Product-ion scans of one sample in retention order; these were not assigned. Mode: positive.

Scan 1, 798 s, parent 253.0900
>20%: 235.1512 211.0424 195.0413
5-20%: 217.1913 169.1808 193.1304 179.2334 141.1582 225.1932 207.2276
<5%: 175.0224 135.1357 151.1223 112.9845 177.0699 209.1059 211.9308 105.0736

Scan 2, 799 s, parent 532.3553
>20%: 375.1730 431.2357 487.2984
5-20%: 532.3556
<5%: 319.1107

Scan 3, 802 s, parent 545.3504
>20%: 527.3719 500.3370 482.3675 487.3250 499.4919 469.3375 485.4952
5-20%: 528.4243 509.4026 184.0614 333.3039 309.2322 515.8088 464.4432 428.1034 501.0101 536.4425 473.3226

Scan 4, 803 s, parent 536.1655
>20%: 299.0623 281.0516 149.0451 344.9769
5-20%: 415.0370 167.0557 221.0845 359.0291 223.0637 326.9664 225.0431 341.0183 239.0949
<5%: 147.0659 355.0691

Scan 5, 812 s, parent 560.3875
>20%: 515.4694 497.3882 542.4352 543.4465
5-20%: 479.3153 525.3601 459.3029 191.0863 321.2944 462.2413 500.4058 461.3744 222.0323 331.1912 435.3552 484.2845 163.1152 439.2998

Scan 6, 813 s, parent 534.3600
>20%: 433.2412 489.3044 377.1790 432.2383 376.1758 534.3621
5-20%: 488.3009 375.1729
<5%: 431.2336 474.8721

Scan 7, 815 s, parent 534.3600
>20%: 489.2724
5-20%: 488.3242 433.2433 432.2176

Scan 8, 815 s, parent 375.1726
>20%: 319.1102 375.1729 263.0472

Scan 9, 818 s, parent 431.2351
>20%: 375.1775
5-20%: 320.9298 318.9156
<5%: 343.0331 413.2059

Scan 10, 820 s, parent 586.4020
>20%: 569.4609 487.3580 523.3085 505.5219 551.3480
5-20%: 568.1985 431.2556 541.3985 545.1691 527.2743 500.6840 488.3906 357.1652 463.4899 570.2150 481.3972 439.5289 469.7889

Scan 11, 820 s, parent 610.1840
>20%: 355.0703 221.0844 285.0100
5-20%: 299.0622 149.0450 281.0515 239.0950 400.9851 415.0373 418.9965
<5%: 344.9765 266.9991 167.0557 225.0428 425.3248

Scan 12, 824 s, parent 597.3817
>20%: 579.3232 552.3944 471.1550 541.2554 539.4696 580.2241 516.3521 534.3630
5-20%: 562.1526 236.8767 499.4843 521.5991 588.8563 195.0177 525.3425 412.3130 566.5939 523.2999

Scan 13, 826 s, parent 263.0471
>20%: 245.1065
5-20%: 220.9747 246.0841 203.0645 207.0740 218.1631 163.0500 204.9758 174.9779 217.1406 109.0594 221.9191 183.0662
<5%: 206.1397 189.0484 203.9889 220.0056 133.1177

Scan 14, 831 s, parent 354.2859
>20%: 103.0327 175.0366 337.1964
5-20%: 336.3330
<5%: 309.2003 266.9594

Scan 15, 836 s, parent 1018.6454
>20%: 532.3066 531.2960
5-20%: 1000.6488 1010.4198 973.6075 659.5524 959.1121
<5%: 957.5991 533.2526 683.5739 710.3885 821.3573 931.4376 937.4756 936.6967 647.5229 649.4818 1001.3202

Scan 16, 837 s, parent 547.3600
>20%: 502.3254 530.3766 529.4561 487.2535
5-20%: 488.4247
<5%: 501.5021 500.7419 405.3749 491.2643 503.2553 528.3724 431.2223 362.3783 504.1934 489.2640 446.1381

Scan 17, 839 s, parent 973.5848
>20%: 487.3147 375.1338 431.2383
5-20%: 319.0577
<5%: 263.0507 375.8156 917.5634 488.1491

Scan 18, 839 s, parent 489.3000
>20%: 377.1790 376.1759
5-20%: 320.1132 321.1154 433.2414 375.1715 319.1110
<5%: 263.0370 432.2392 264.0504

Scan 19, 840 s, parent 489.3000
>20%: 433.2205 432.2778
5-20%: 377.1606 376.1756
<5%: 431.3394 434.1284

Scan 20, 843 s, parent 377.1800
>20%: 321.1156 265.0526 264.0504 320.1131 377.1801
5-20%: 263.0472 117.0102
<5%: 147.0191 319.1111 357.0986 136.8419

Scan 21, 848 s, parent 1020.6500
>20%: 1002.6708 1011.8104 807.4915 533.2832 628.3826 633.4869 497.4271 444.1937 965.2642 839.1467 879.6140 986.8188 758.6559 958.5636
5-20%: 891.1021 880.6807 615.7826 871.9670

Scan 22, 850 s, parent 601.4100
>20%: 584.4702 513.1216 516.2032 502.2467 545.1152 583.4308 488.3786 405.3571 556.3944 527.1535 538.4166 543.5277 482.9348
5-20%: 514.2536 539.2352 486.0303 541.2518 585.3719

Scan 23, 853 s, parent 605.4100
>20%: 547.3562
5-20%: 546.3915
<5%: 265.1889 547.9923 545.3871 587.3679

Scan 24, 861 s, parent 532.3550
>20%: 375.1727 431.2352 487.2977
<5%: 532.3551 319.1097

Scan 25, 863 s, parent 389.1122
>20%: 333.1390 333.0938 259.8210 369.0540 386.9430 159.0657 115.1456

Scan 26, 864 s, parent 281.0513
>20%: 263.1683
5-20%: 245.2908 221.1662 211.1223 235.2686 207.1455 179.2113 263.9247 253.1184 111.1063 240.0173 223.1306 165.1570 137.1401
<5%: 169.1783 155.1890 193.1785 265.1837

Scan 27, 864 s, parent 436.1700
>20%: 391.0686
5-20%: 390.2380 299.0374 373.0868
<5%: 297.0601 298.1031

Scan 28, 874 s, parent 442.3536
>20%: 397.3051 239.1899 383.3173 144.9581 271.2221 379.3534
5-20%: 221.2506 424.3159 245.2322 270.2369 263.2968 425.2872 281.3173 365.3217 137.1376 151.1200 125.0164
<5%: 179.1634

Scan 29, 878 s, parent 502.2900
>20%: 361.2253
5-20%: 485.3010 484.2667 361.8611

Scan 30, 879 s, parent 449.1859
>20%: 117.0102 155.0106 147.0206 137.0001 118.0136
5-20%: 165.0314 98.9844 243.0188 97.0050 148.0242 244.0209 179.0467 314.2795 159.0211
<5%: 211.0383 149.0363 213.0063 166.0341

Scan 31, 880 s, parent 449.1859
>20%: 242.9895 405.3688 243.9610 418.2035 314.2733
5-20%: 432.3412 313.3752 387.1820 433.2302 123.0296
<5%: 244.8261 147.0387 155.0332 362.2675 329.1816 392.3772 394.2583 331.1287

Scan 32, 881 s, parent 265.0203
>20%: 247.1489 219.2534
5-20%: 229.1086 149.0886 223.1599 205.0875 191.0727 246.2511 123.0056 177.1415
<5%: 137.0450 187.1708 193.1994 223.9607 130.9963 167.0667 135.0360 237.1349

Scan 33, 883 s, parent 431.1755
>20%: 375.1235 335.1414 318.9660 320.9016 271.1979
5-20%: 279.1019 215.1292 241.1252 343.0078 243.1839 353.1456 413.4363
<5%: 159.1155 223.0031 208.9250 311.3581 237.0511 386.3155

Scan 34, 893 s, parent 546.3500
>20%: 529.4288 528.3422 501.1852
5-20%: 184.0604 361.3688
<5%: 441.3432 485.2048 403.2975 185.0259 486.3016 483.3371

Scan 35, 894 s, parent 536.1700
>20%: 299.0621 281.0515 415.0372 149.0450
5-20%: 359.0288 344.9768 341.0183 221.0846 503.1079 167.0555 223.0637 184.0735 239.0947
<5%: 326.9655 147.0658 297.0816 225.0423

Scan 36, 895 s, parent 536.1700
>20%: 519.1190 503.1180 281.0201

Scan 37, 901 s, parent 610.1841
>20%: 355.0699 285.0099 221.0843
5-20%: 299.0618 281.0512 149.0449 239.0948 400.9848 184.0731 415.0365 418.9960 344.9762
<5%: 266.9984 167.0554 225.0433 489.0561

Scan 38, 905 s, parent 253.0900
>20%: 235.1871 210.9790 195.0542 217.2453
5-20%: 193.1125 207.2560 197.1577 155.1824 168.9830 123.1262 225.2256 139.1457
<5%: 151.1198 183.1373 111.1382 165.1454 177.0496 211.7587

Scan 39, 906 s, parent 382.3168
>20%: 103.0128 175.0738 337.1762 364.2908
5-20%: 365.2603 338.2230
<5%: 323.1954 382.3210 329.9637 319.3263 324.1742 336.0928 347.8918 308.1954 297.0356 310.0607 327.1284 123.8957

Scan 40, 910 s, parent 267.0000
>20%: 249.1806 98.9843 169.0855 116.9689 123.0810 249.9898 251.9917 250.9768 109.0651 150.9570

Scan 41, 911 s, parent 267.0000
>20%: 249.1804 211.1027
5-20%: 155.0744 231.1564 225.2039 169.1601 250.1615 98.9899 123.0076 191.1364 183.2243 179.2213
<5%: 193.1359 209.0813 137.0978 153.0912 221.2460 135.0510

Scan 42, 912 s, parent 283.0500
>20%: 265.1439 247.1437 267.0190
5-20%: 227.1292 241.1479 241.9833 195.0367 237.1756 123.1403 266.0125 254.2688 177.0918
<5%: 223.1391 213.1456 237.9148 239.2057 135.1693 155.0729

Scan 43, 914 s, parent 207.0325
>20%: 207.0321 125.0712
5-20%: 163.0542 191.0008 192.9798 164.9302
<5%: 165.0330 148.0302 194.9769 129.0702 149.0968 189.1645 147.1177 165.0920 109.1016 133.1019 123.1171 165.1281

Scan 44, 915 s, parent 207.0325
>20%: 189.2017 204.0826 193.0890 147.1514 151.1513 125.0615 166.0376 180.1324 165.1586 193.9247 161.1317 179.0692
5-20%: 137.1259 129.0195 109.1166 195.0178 190.8593 175.1929

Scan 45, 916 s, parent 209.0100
>20%: 191.1259 192.9143
5-20%: 149.0756 167.1291 165.1049 153.1171 151.1369 133.1208 123.1136 137.1122
<5%: 99.0447 113.1448 181.2020 173.1663 127.1300 135.1323 125.0907 103.1002

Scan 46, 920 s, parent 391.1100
>20%: 279.1299 148.9662 113.0159 167.0536 261.0436
5-20%: 373.3375 335.0902
<5%: 345.3431 346.2854 279.9806 374.3339 328.2404

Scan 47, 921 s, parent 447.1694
>20%: 335.1054 391.0649 447.1633 279.0697
5-20%: 431.0481 271.1595 258.9372 215.0669 289.0717 222.9831 141.1227 241.0699
<5%: 158.9889 307.2115 429.2816 176.9335 398.9610 335.9267

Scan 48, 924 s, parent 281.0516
>20%: 263.1632 221.0764
5-20%: 245.1396 211.1088 235.2480
<5%: 179.2216 180.9827 237.1513 195.1712 222.1180 135.0430 217.1541 187.0853 197.8171 236.0985 240.1315 107.0741 176.9883

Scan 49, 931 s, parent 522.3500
>20%: 184.0735 104.1072 522.3470 185.0772 186.0780
5-20%: 105.1105 504.3363
<5%: 461.2038

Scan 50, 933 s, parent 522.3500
>20%: 504.3442
5-20%: 184.0024 503.3336 184.9202 505.2746
<5%: 185.9555 502.3100 459.3478

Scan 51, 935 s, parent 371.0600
>20%: 355.0785 329.0034 259.1732
5-20%: 353.1318 147.0010 241.1061 195.0122 129.0828 295.0266
<5%: 310.9918 352.3140 355.9645 326.2725 325.2229 268.3268 354.1879 313.0015

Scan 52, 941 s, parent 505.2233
>20%: 488.2606 487.2228
5-20%: 460.3956 485.3157
<5%: 445.3369 364.3227 283.1728 459.4305 363.2693 449.1760 362.3143 496.9735 281.0368 424.2448 463.3935 489.3012 469.3647 444.5202

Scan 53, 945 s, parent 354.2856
>20%: 103.0363 175.0598 337.2098
5-20%: 336.3582 309.1489
<5%: 267.0307

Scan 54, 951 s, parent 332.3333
>20%: 212.2006 119.0493 214.2102 287.1093
5-20%: 290.2902 314.1776 315.1420
<5%: 269.1503 169.1430 285.1606 297.1531 91.0951

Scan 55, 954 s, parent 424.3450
>20%: 407.3698 424.3412 379.2455 406.3684 361.1683 230.1754
5-20%: 365.3350 245.1217 263.1887 388.4456 309.2334 378.4232 261.1477 241.1461 360.3410 295.1674
<5%: 350.1005 364.0099

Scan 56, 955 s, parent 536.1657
>20%: 299.0621 281.0515 149.0450 415.0371 344.9766
5-20%: 359.0290 221.0846 167.0555 341.0178 223.0637 239.0947 184.0733 326.9659
<5%: 225.0432 104.1072 147.0657 355.0707

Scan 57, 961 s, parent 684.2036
>20%: 359.0287 341.0183 149.0449 225.0431 221.0844 285.0096 355.0698 299.0617 239.0955
5-20%: 281.0520 400.9854 324.9868 167.0557 418.9954 267.0001 223.0636 342.9965
<5%: 429.0925

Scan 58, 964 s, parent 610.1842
>20%: 355.0703 285.0099 221.0845
5-20%: 299.0623 149.0450 281.0516 239.0951 400.9852 415.0379 184.0734 418.9958 266.9990 344.9769
<5%: 167.0555 225.0428

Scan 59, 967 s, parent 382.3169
>20%: 103.0488 175.1250 337.1830 364.2254
5-20%: 365.2113 319.3001 324.6615
<5%: 340.3453 311.6938 322.0952 347.3066 323.2784 346.2788 294.1300 338.0784 263.0853 119.0417 270.0885

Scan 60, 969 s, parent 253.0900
>20%: 235.1597 194.9026 210.9853
5-20%: 217.1602 193.0927 59.0615 207.2005 175.0631 197.1321 155.0842
<5%: 225.1922 169.0427 236.1373 139.1617 179.0830 113.1439 123.1320 137.1654

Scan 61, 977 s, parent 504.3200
>20%: 487.3119
5-20%: 363.2613 486.3367 459.2313
<5%: 488.1998 441.2063

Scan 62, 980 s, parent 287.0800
>20%: 177.0375 269.1818 227.0040
5-20%: 270.1097 245.1812 229.1091 241.1453 242.0572 225.0554 227.9615 231.0428 213.0625 244.2738 204.9897
<5%: 255.2382 147.0758 187.0876 273.1749

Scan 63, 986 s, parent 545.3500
>20%: 184.0734 104.1072 185.0769
5-20%: 500.1475 444.0802 527.3356 105.1105
<5%: 255.8417 459.5618 483.3744 512.0576 106.8836 152.8113 110.9109

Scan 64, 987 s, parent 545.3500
>20%: 527.3307 500.2144 528.2632 183.9739
5-20%: 499.1682 482.3651 501.2502 502.3736 485.2185 185.0760 487.3282 459.2908 510.7751
<5%: 446.2893 420.3308 471.1937 509.2780 339.1859

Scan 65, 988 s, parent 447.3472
>20%: 289.0558 431.0233 141.0461 429.3322 307.2230 391.0583
5-20%: 85.1077 99.0407 353.2663 148.9606 402.2951 335.1743
<5%: 387.2016 431.7845 389.4186 279.1149 343.0493 401.2833

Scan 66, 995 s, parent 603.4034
>20%: 545.3615
5-20%: 518.4099
<5%: 585.4700 546.2712 586.5161 319.2785

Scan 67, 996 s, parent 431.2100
>20%: 431.2117 225.0442 98.9844
5-20%: 225.0677 161.0728 95.0259 140.9867 337.1935
<5%: 281.1305 208.9532 161.0964 361.0273 149.0370 210.9504 311.2957 179.0829 343.0168 251.1199

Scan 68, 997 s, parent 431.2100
>20%: 224.9872 320.9244 318.9024 343.0684 375.1768
5-20%: 337.2116 413.3505 237.0585 386.2083 161.0612 225.8991 341.0606 311.2498 342.0631 368.4228 322.1079 319.8605 210.8867

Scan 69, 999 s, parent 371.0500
>20%: 328.9802 259.1307 355.0600 353.1346 241.0626 129.0062 195.0017 146.9731
5-20%: 311.0232 354.2170 295.0434 352.3835 325.2756 313.1592 281.2636
<5%: 268.2668 326.2164 111.0869

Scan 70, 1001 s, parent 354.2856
>20%: 103.0096 175.0274 337.1859
5-20%: 336.2487 309.1521
<5%: 308.0842 266.9824 294.0250

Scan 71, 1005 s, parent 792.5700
>20%: 607.5709
5-20%: 606.6301 605.5745
<5%: 774.5060 651.5901 775.5421 608.6252

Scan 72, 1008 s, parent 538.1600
>20%: 521.1936 505.0825
5-20%: 493.4259 520.3935 283.1261 281.0505
<5%: 282.0432 397.3753

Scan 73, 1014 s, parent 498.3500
>20%: 184.0735 185.0772 186.0778
<5%: 124.9999 104.1073

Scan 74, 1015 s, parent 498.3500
>20%: 480.3737 184.0423 185.0402 186.0282
5-20%: 443.1392 435.4006 453.3324 481.4364 478.3454
<5%: 417.3457 463.1586 442.2261 399.2732 395.3590

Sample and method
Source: Mus musculus
Acquired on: LTQ Orbitrap Velos
Time: 2 days
Treatment: mock infection (PBS)
Material: lung
Method: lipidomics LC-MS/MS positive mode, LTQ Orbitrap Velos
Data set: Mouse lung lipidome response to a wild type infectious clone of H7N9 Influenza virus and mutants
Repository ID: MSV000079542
